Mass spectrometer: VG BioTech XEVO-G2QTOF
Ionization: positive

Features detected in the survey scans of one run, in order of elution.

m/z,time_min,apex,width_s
184.979,6.38,1.4e2,2
148.064,6.38,1.4e2,2
516.261,6.39,1.7e2,3
184.991,6.39,1.7e2,1
169.121,6.39,1.6e2,6
293.213,6.39,2.9e2,1
155.110,6.39,1.6e2,2
275.202,6.39,1.3e2,2
511.216,6.39,1.2e2,2
529.207,6.40,2.8e2,2
295.227,6.40,1.9e2,4
135.118,6.40,1.3e2,4
109.099,6.40,1.7e2,7
143.044,6.40,1.2e2,1
148.059,6.40,1.2e2,7
466.243,6.41,2.9e2,3
128.951,6.41,2.5e2,4
500.271,6.41,4.1e2,2
511.200,6.41,2.4e2,2
537.185,6.41,2.1e2,2
143.038,6.41,1.7e2,3
579.194,6.41,1.6e2,2
190.959,6.41,1.3e2,2
500.255,6.42,3.2e2,3
130.006,6.42,3.1e2,5
481.227,6.42,1.8e2,3
169.123,6.42,1.3e2,3
537.197,6.42,2.8e2,2
567.218,6.42,2.1e2,3
400.356,6.42,1.4e2,3
130.967,6.43,2.7e2,8
223.989,6.43,2.0e2,2
481.232,6.43,1.7e2,3
90.505,6.43,2.8e2,2
501.262,6.43,1.4e2,3
182.961,6.43,1.3e2,3
188.958,6.43,1.2e2,1
153.128,6.44,3.1e2,3
609.167,6.44,1.7e2,4
169.975,6.44,2.5e2,6
